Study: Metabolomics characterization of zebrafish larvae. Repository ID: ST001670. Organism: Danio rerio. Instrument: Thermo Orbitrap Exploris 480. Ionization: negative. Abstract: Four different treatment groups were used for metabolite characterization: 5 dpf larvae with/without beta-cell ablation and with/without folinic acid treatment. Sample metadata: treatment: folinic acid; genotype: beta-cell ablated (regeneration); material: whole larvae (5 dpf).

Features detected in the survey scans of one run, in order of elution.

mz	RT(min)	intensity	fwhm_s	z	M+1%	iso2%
223.020	12.17	1.1e5	147	-	-	-
215.960	12.19	9.6e4	26	-	-	-
185.043	12.19	7.0e4	54	-	-	-
202.090	12.22	6.5e4	17	-	-	-
89.024	12.23	1.7e5	10	-	-	-
157.087	12.23	1.2e5	147	-	-	-
120.032	12.25	2.4e5	7	-	-	-
117.046	12.25	1.4e5	58	1	11	-
97.041	12.25	7.9e4	7	-	-	-
127.001	12.27	5.8e5	10	-	-	-
121.029	12.27	3.9e5	46	-	-	-
105.019	12.27	1.2e5	52	-	-	-
96.970	12.28	5.1e5	6	-	-	-
120.032	12.30	2.2e5	7	-	-	-
171.103	12.33	1.0e5	147	1	15	-
97.041	12.34	7.8e4	41	-	-	-
127.001	12.35	4.9e5	5	-	-	-
112.986	12.35	3.2e5	13	-	-	-
116.929	12.35	2.5e5	10	-	-	-
103.043	12.35	7.9e4	10	-	-	-
176.936	12.36	2.7e5	57	-	-	-
101.024	12.36	1.8e5	25	-	-	-
115.040	12.36	1.6e5	86	-	-	-
232.979	12.36	8.0e4	21	-	-	-
126.965	12.39	4.3e5	10	-	-	-
120.032	12.39	2.0e5	5	-	-	-
232.975	12.39	1.6e5	34	-	-	-
143.071	12.43	7.3e4	147	-	-	-
89.024	12.44	1.6e5	38	-	-	-
105.019	12.44	1.5e5	41	-	-	-
91.004	12.44	8.4e4	139	-	-	-
101.024	12.49	1.9e5	15	-	-	-
116.929	12.52	2.4e5	5	-	-	-
160.893	12.59	1.4e5	41	-	-	-
240.871	12.60	5.3e5	40	-	-	-
96.970	12.60	5.3e5	4	-	-	-
127.001	12.60	4.5e5	9	-	-	-
202.987	12.60	4.1e5	55	1	7	-
238.870	12.60	3.7e5	38	-	-	-
237.871	12.60	3.5e5	39	-	-	-
116.929	12.60	3.0e5	7	-	-	-
162.893	12.60	2.4e5	39	-	-	-
239.871	12.60	2.1e5	39	-	-	-
236.870	12.60	1.9e5	38	-	-	-
156.895	12.60	1.3e5	41	-	-	-
299.006	12.60	1.0e5	59	-	-	-
161.894	12.60	1.0e5	37	-	-	-
164.895	12.60	9.5e4	40	-	-	-
185.963	12.60	8.9e4	45	-	-	-
158.893	12.61	8.9e4	33	-	-	-
126.965	12.65	3.8e5	4	-	-	-
96.970	12.65	3.7e5	4	-	-	-
85.004	12.66	2.6e5	13	-	-	-
174.992	12.66	8.5e4	68	-	-	-
234.976	12.66	6.8e4	48	-	-	-
232.979	12.67	5.9e4	7	-	-	-
96.970	12.68	4.0e5	4	-	-	-
117.046	12.68	1.2e5	35	-	-	-
121.016	12.68	5.4e4	21	-	-	-
202.090	12.70	6.1e4	18	-	-	-
112.986	12.72	2.8e5	18	-	-	-
127.001	12.73	4.2e5	7	-	-	-
159.894	12.73	1.4e5	38	-	-	-
242.873	12.75	1.8e5	39	-	-	-
101.024	12.76	1.9e5	10	-	-	-
234.872	12.77	3.0e5	39	-	-	-
305.023	12.77	7.6e4	37	-	-	-
80.002	12.77	6.9e4	94	-	-	-
98.025	12.77	5.8e4	147	-	-	-
120.032	12.78	2.3e5	10	-	-	-
85.004	12.82	2.5e5	10	-	-	-
96.970	12.87	4.0e5	7	-	-	-
120.032	12.87	1.9e5	4	-	-	-
283.029	12.88	7.6e4	21	-	-	-
186.008	12.88	5.9e4	21	-	-	-
273.891	12.89	1.0e5	21	-	-	-
135.045	12.92	7.7e4	147	-	-	-
93.021	12.93	1.4e5	20	-	-	-
169.995	12.93	7.0e4	27	-	-	-
116.929	12.94	4.5e5	10	-	-	-
126.965	12.94	4.2e5	20	-	-	-
187.010	12.94	3.5e5	21	1	10	17
283.264	12.94	1.2e5	148	-	-	-
236.992	12.94	6.7e4	21	-	-	-
143.916	12.96	2.8e5	46	-	-	-
272.883	12.96	2.1e5	28	-	-	-
195.906	12.96	1.9e5	27	1	10	-
236.953	12.96	1.8e5	24	-	-	-
104.043	12.96	1.8e5	22	-	-	-
192.911	12.96	6.8e4	8	-	-	-
196.903	12.96	6.8e4	12	-	-	-
127.001	12.97	4.4e5	15	-	-	-
184.010	12.97	3.9e5	35	1	14	-
96.970	12.97	3.6e5	7	-	-	-
255.233	12.97	2.7e5	148	-	-	-
83.025	12.97	1.4e5	105	-	-	-
158.939	12.97	9.4e4	22	-	-	-
120.032	13.02	1.8e5	6	-	-	-
126.965	13.06	4.1e5	4	-	-	-
93.021	13.26	1.2e5	8	-	-	-
